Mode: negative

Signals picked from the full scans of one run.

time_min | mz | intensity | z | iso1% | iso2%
11.89 | 193.036 | 4.1e4 | - | - | -
11.91 | 427.055 | 1.3e5 | 1 | 17 | -
11.91 | 353.054 | 6.4e4 | - | - | -
11.91 | 348.058 | 4.8e4 | - | - | -
11.91 | 841.158 | 2.3e5 | 1 | 26 | -
11.91 | 179.020 | 5.0e4 | - | - | -
11.91 | 112.041 | 5.0e4 | - | - | -
11.91 | 409.100 | 4.6e4 | - | - | -
11.91 | 129.039 | 4.0e4 | - | - | -
11.91 | 151.040 | 3.8e4 | - | - | -
11.94 | 188.020 | 9.5e4 | - | - | -
11.94 | 591.068 | 7.3e4 | 1 | 13 | -
11.94 | 321.047 | 6.5e4 | - | - | -
11.94 | 88.965 | 5.2e4 | - | - | -
11.94 | 333.029 | 5.0e4 | - | - | -
11.94 | 121.041 | 4.5e4 | - | - | -
11.96 | 306.067 | 1.3e5 | - | - | -
11.96 | 308.073 | 3.0e5 | 2 | 24 | -
11.96 | 618.159 | 2.6e5 | - | - | -
11.96 | 312.008 | 2.3e5 | - | - | -
11.96 | 667.068 | 2.0e5 | 1 | 28 | 46
11.96 | 100.988 | 1.4e5 | - | - | -
11.96 | 220.179 | 6.6e4 | - | - | -
11.96 | 863.138 | 6.0e4 | - | - | -
11.96 | 125.036 | 4.0e4 | - | - | -
11.96 | 112.004 | 3.8e4 | - | - | -
11.98 | 639.138 | 5.5e4 | 1 | 26 | -
11.99 | 307.012 | 4.5e5 | 1 | 9 | -
11.99 | 349.042 | 2.7e5 | - | - | -
11.99 | 338.967 | 2.3e5 | 1 | 7 | -
11.99 | 233.011 | 1.7e5 | - | - | -
11.99 | 88.990 | 1.6e5 | - | - | -
11.99 | 304.000 | 1.5e5 | - | - | -
11.99 | 337.042 | 1.4e5 | - | - | -
11.99 | 393.049 | 1.3e5 | - | - | -
11.99 | 306.016 | 1.3e5 | - | - | -
11.99 | 116.035 | 1.1e5 | - | - | -
11.99 | 247.008 | 1.0e5 | - | - | -
11.99 | 322.972 | 8.9e4 | - | - | -
11.99 | 588.077 | 8.3e4 | - | - | -
11.99 | 380.053 | 8.0e4 | - | - | -
11.99 | 134.048 | 8.0e4 | - | - | -
11.99 | 221.939 | 7.9e4 | - | - | -
11.99 | 166.975 | 7.6e4 | - | - | -
11.99 | 616.153 | 6.8e4 | - | - | -
11.99 | 143.035 | 5.5e4 | - | - | -
11.99 | 158.010 | 5.1e4 | - | - | -
11.99 | 235.027 | 4.6e4 | - | - | -
11.99 | 340.983 | 4.6e4 | - | - | -
12.01 | 381.049 | 2.8e5 | 1 | 14 | -
12.01 | 615.154 | 6.0e4 | - | - | -
12.01 | 416.944 | 4.1e4 | - | - | -
12.01 | 148.955 | 4.4e5 | - | - | -
12.01 | 633.131 | 3.9e5 | 1 | 22 | 11
12.01 | 619.152 | 1.2e5 | - | - | -
12.01 | 426.070 | 1.0e5 | - | - | -
12.01 | 201.052 | 9.0e4 | - | - | -
12.01 | 132.995 | 7.8e4 | - | - | -
12.01 | 306.571 | 7.3e4 | 2 | 23 | -
12.01 | 318.993 | 6.5e4 | - | - | -
12.01 | 408.060 | 6.3e4 | - | - | -
12.01 | 709.121 | 5.0e4 | - | - | -
12.01 | 128.968 | 4.9e4 | - | - | -
12.01 | 673.078 | 4.7e4 | - | - | -
12.01 | 232.015 | 4.4e4 | - | - | -
12.01 | 299.917 | 3.9e4 | - | - | -
12.01 | 83.025 | 3.8e4 | - | - | -
12.04 | 200.966 | 1.7e5 | - | - | -
12.04 | 281.016 | 1.7e5 | 1 | 9 | -
12.04 | 90.992 | 1.6e5 | - | - | -
12.04 | 89.010 | 1.2e5 | - | - | -
12.04 | 135.036 | 8.5e4 | - | - | -
12.04 | 78.959 | 7.6e4 | - | - | -
12.04 | 290.948 | 7.3e4 | - | - | -
12.04 | 321.008 | 6.4e4 | - | - | -
12.04 | 278.016 | 5.6e4 | - | - | -
12.04 | 204.980 | 5.3e4 | - | - | -
12.04 | 211.972 | 4.9e4 | - | - | -
12.04 | 235.010 | 4.8e4 | - | - | -
12.04 | 88.993 | 4.8e4 | - | - | -
12.04 | 323.007 | 4.5e4 | - | - | -
12.04 | 205.160 | 4.0e4 | - | - | -
12.06 | 265.021 | 4.1e5 | 1 | 9 | -
12.06 | 298.918 | 3.9e5 | - | - | -
12.06 | 348.917 | 6.0e4 | - | - | -
12.06 | 209.976 | 2.0e5 | - | - | -
12.06 | 273.006 | 1.8e5 | 1 | 8 | -
12.06 | 110.970 | 1.6e5 | - | - | -
12.06 | 287.954 | 1.5e5 | - | - | -
12.06 | 359.074 | 1.4e5 | 1 | 17 | -
12.06 | 88.991 | 1.3e5 | - | - | -
12.06 | 88.966 | 1.1e5 | - | - | -
12.06 | 258.062 | 9.9e4 | - | - | -
12.06 | 289.950 | 7.6e4 | - | - | -
12.06 | 269.943 | 6.2e4 | - | - | -
12.06 | 186.965 | 5.9e4 | - | - | -
12.06 | 138.988 | 5.8e4 | - | - | -
12.06 | 376.895 | 5.2e4 | - | - | -
12.06 | 302.053 | 4.9e4 | - | - | -
12.06 | 175.034 | 4.1e4 | - | - | -
12.06 | 272.010 | 4.1e4 | - | - | -
12.06 | 291.017 | 4.1e4 | - | - | -
12.06 | 312.943 | 4.0e4 | - | - | -
12.06 | 296.027 | 3.9e4 | - | - | -
12.08 | 366.928 | 9.2e4 | 1 | 15 | -
12.09 | 270.939 | 2.6e5 | - | - | -
12.09 | 175.017 | 5.6e4 | - | - | -
12.11 | 594.927 | 4.5e4 | - | - | -
12.12 | 145.015 | 5.3e5 | - | - | -
12.12 | 103.004 | 2.1e5 | - | - | -
12.12 | 595.925 | 1.0e5 | 1 | 37 | 24
12.12 | 261.073 | 8.6e4 | 1 | 14 | -
12.12 | 175.018 | 5.8e4 | - | - | -
12.12 | 335.007 | 5.5e4 | - | - | -
12.12 | 340.974 | 3.9e4 | - | - | -
12.14 | 275.018 | 4.0e4 | - | - | -
12.14 | 269.015 | 8.0e4 | - | - | -
12.14 | 204.015 | 4.2e4 | - | - | -
12.14 | 88.967 | 4.1e4 | - | - | -
12.17 | 78.959 | 1.1e5 | - | - | -
12.17 | 408.023 | 7.4e4 | - | - | -
12.17 | 247.058 | 7.3e4 | - | - | -
12.17 | 410.049 | 5.9e4 | - | - | -
12.17 | 88.992 | 5.7e4 | - | - | -
12.17 | 504.945 | 5.3e4 | - | - | -
12.17 | 337.054 | 3.8e4 | - | - | -
12.19 | 389.986 | 5.2e4 | - | - | -
12.19 | 252.461 | 3.4e5 | 2 | 21 | -
12.19 | 251.962 | 2.0e5 | - | - | -
12.19 | 118.942 | 7.4e4 | - | - | -
12.19 | 392.904 | 6.3e4 | - | - | -
12.19 | 603.911 | 5.4e4 | - | - | -
12.19 | 220.179 | 4.2e4 | - | - | -
12.21 | 505.927 | 4.8e5 | 1 | 34 | 15
12.21 | 409.044 | 4.2e5 | - | - | -
12.21 | 390.982 | 1.9e5 | - | - | -
12.21 | 402.996 | 1.3e5 | - | - | -
12.21 | 388.967 | 5.2e4 | - | - | -
12.22 | 339.056 | 3.9e5 | 1 | 8 | 4
12.22 | 336.051 | 3.3e5 | - | - | -
12.22 | 504.930 | 3.0e5 | - | - | -
12.22 | 204.999 | 2.6e5 | - | - | -
12.22 | 217.036 | 1.4e5 | - | - | -
12.22 | 445.009 | 1.4e5 | 1 | 13 | -
12.22 | 293.052 | 1.3e5 | 1 | 17 | -
12.22 | 408.048 | 1.1e5 | - | - | -
12.22 | 138.971 | 7.1e4 | - | - | -
12.22 | 395.029 | 6.2e4 | - | - | -
12.22 | 362.085 | 5.7e4 | - | - | -
12.22 | 494.445 | 5.7e4 | - | - | -
12.22 | 272.089 | 5.3e4 | - | - | -
12.22 | 253.459 | 4.6e4 | - | - | -
12.22 | 138.985 | 4.5e4 | - | - | -
12.22 | 509.060 | 4.1e4 | - | - | -
12.24 | 403.993 | 2.0e5 | 1 | 16 | -
12.24 | 442.018 | 1.1e5 | - | - | -
12.24 | 275.093 | 3.9e4 | - | - | -
12.24 | 407.028 | 2.6e5 | - | - | -
12.24 | 390.037 | 1.6e5 | - | - | -
12.24 | 194.928 | 1.5e5 | - | - | -
12.24 | 422.040 | 7.7e4 | - | - | -
12.24 | 406.032 | 7.7e4 | - | - | -
12.24 | 494.944 | 6.0e4 | 2 | 45 | -
12.24 | 158.926 | 5.3e4 | - | - | -
12.24 | 98.956 | 4.4e4 | - | - | -
12.27 | 174.041 | 1.6e5 | - | - | -
12.27 | 272.993 | 6.9e4 | - | - | -
12.27 | 272.042 | 5.8e4 | - | - | -
12.27 | 463.005 | 5.3e4 | - | - | -
12.27 | 216.910 | 5.3e4 | - | - | -
12.31 | 365.037 | 3.0e5 | 1 | 14 | -
12.32 | 290.968 | 1.6e5 | - | - | -
12.32 | 190.951 | 1.0e5 | - | - | -
12.32 | 375.039 | 9.9e4 | - | - | -
12.32 | 246.026 | 4.5e4 | - | - | -
12.35 | 372.972 | 3.3e5 | - | - | -
12.35 | 338.990 | 3.2e5 | 1 | 9 | -
12.35 | 191.011 | 1.6e5 | - | - | -
12.35 | 191.008 | 6.5e4 | - | - | -
12.37 | 191.029 | 1.8e5 | - | - | -
12.37 | 191.089 | 1.1e5 | - | - | -
12.37 | 191.032 | 5.9e4 | - | - | -
12.39 | 294.994 | 3.9e5 | - | - | -
12.40 | 293.998 | 1.1e5 | - | - | -
12.40 | 212.990 | 1.1e5 | - | - | -
12.40 | 371.975 | 8.3e4 | - | - | -
12.40 | 217.017 | 4.9e4 | - | - | -
12.42 | 213.002 | 7.4e4 | - | - | -
12.44 | 450.949 | 4.1e4 | - | - | -
12.45 | 604.072 | 6.6e4 | 1 | 28 | -
12.47 | 259.010 | 6.0e4 | - | - | -
12.47 | 190.946 | 5.5e4 | - | - | -
12.47 | 373.972 | 5.1e4 | - | - | -
12.47 | 252.968 | 3.8e4 | - | - | -
12.49 | 251.969 | 1.0e5 | - | - | -
12.49 | 505.942 | 1.0e5 | - | - | -
12.50 | 87.009 | 5.1e5 | - | - | -
12.50 | 74.025 | 1.8e5 | - | - | -
12.50 | 191.012 | 1.5e5 | - | - | -
12.50 | 205.036 | 9.9e4 | - | - | -
